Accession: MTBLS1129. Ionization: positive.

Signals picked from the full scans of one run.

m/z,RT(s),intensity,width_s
147.103,635,3.3e4,1
103.956,635,1.1e6,2
124.088,635,3.8e5,6
493.312,635,8.5e4,3
537.339,635,8.2e4,2
449.287,635,6.9e4,3
581.366,635,6.4e4,2
413.266,635,6.3e4,2
405.261,635,5.0e4,3
625.390,635,4.4e4,2
158.963,635,3.1e4,3
165.114,635,3.5e4,2
125.084,635,2.7e4,171
725.553,636,6.7e5,1
848.536,636,2.8e5,1
850.551,636,2.5e5,1
876.569,636,1.1e5,1
247.167,636,1.1e5,1
798.536,636,8.2e4,2
822.529,636,8.0e4,2
874.548,636,7.9e4,1
230.141,636,6.5e4,2
349.183,636,6.2e4,2
900.564,636,4.1e4,1
261.130,636,4.0e4,2
305.157,636,3.9e4,2
741.532,636,2.5e4,1
780.550,636,1.7e6,2
782.565,636,1.5e6,2
808.581,636,7.1e5,2
806.564,636,6.9e5,2
832.577,636,2.9e5,1
754.537,636,2.9e5,2
768.580,636,2.2e5,2
804.551,636,1.8e5,2
766.568,636,8.7e4,2
780.831,636,5.7e4,1
830.558,636,4.9e4,2
782.846,636,4.0e4,2
816.584,636,3.7e4,2
742.555,636,3.7e4,2
728.523,636,3.4e4,1
758.567,636,3.1e6,2
784.581,636,1.2e6,2
786.594,636,8.7e5,2
810.596,636,7.7e5,2
214.918,636,3.6e5,2
746.597,636,3.0e5,2
744.581,636,1.2e5,1
772.609,636,1.1e5,2
794.597,636,1.1e5,2
758.849,636,9.2e4,2
239.966,636,6.4e4,2
344.874,636,5.3e4,1
770.607,636,5.1e4,2
392.778,636,4.4e4,2
790.560,636,3.9e4,2
830.566,636,3.8e4,2
836.606,636,3.8e4,2
232.927,636,3.8e4,1
474.833,636,3.6e4,2
778.549,636,3.5e4,2
198.939,636,3.5e4,2
718.572,636,3.5e4,2
842.518,636,3.3e4,2
764.546,636,3.3e4,2
273.917,636,2.8e4,2
760.582,636,1.7e6,2
703.572,636,8.7e5,2
732.555,636,5.2e5,2
788.614,636,3.8e5,2
398.762,636,2.6e5,2
478.330,636,2.1e5,2
399.768,636,1.7e5,2
411.769,636,9.8e4,2
504.344,636,8.9e4,2
412.776,636,8.4e4,2
813.681,636,7.8e4,2
371.766,636,7.7e4,2
724.519,636,6.0e4,2
706.536,636,5.7e4,2
385.754,636,5.5e4,2
750.537,636,5.5e4,2
184.072,636,5.3e4,2
424.778,636,4.9e4,2
319.193,636,4.3e4,2
413.786,636,4.2e4,2
391.775,636,3.8e4,2
702.544,636,3.7e4,2
506.358,636,3.7e4,2
463.741,636,3.5e4,2
410.762,636,3.4e4,2
321.209,636,2.4e4,2
139.987,637,2.9e5,3
271.916,637,5.7e4,2
230.889,637,5.3e4,2
98.961,637,5.0e4,3
165.986,637,3.4e4,3
247.891,637,2.4e4,8
137.987,637,8.6e4,4
96.961,637,5.5e4,6
163.990,637,2.7e4,2
230.141,638,4.5e4,3
131.929,638,3.0e4,3
241.884,638,2.8e4,2
174.954,638,2.6e4,3
124.086,638,5.8e4,6
172.957,638,4.6e4,3
90.507,638,2.5e4,6
225.911,638,2.4e4,3
142.976,639,4.4e4,9
89.507,639,4.4e4,18
128.951,640,2.0e5,38
81.521,640,3.2e4,8
169.977,640,3.0e4,25
130.967,641,2.8e5,14
158.962,641,7.9e4,15
125.987,642,2.4e5,16
97.992,642,6.8e4,14
219.899,642,2.8e4,9
208.943,644,2.8e4,15
113.964,655,3.8e5,37
154.990,656,6.8e4,37
214.919,660,9.0e5,1
84.960,660,7.5e5,1
279.095,660,4.8e4,1
241.980,660,3.0e4,2
141.960,660,3.2e5,40
182.985,660,4.4e4,28
214.919,690,8.9e5,1
84.960,690,8.6e5,1
298.045,690,1.0e5,1
316.054,690,3.5e4,1
88.953,690,2.4e4,2
236.070,702,3.7e4,41
158.027,712,2.6e4,79
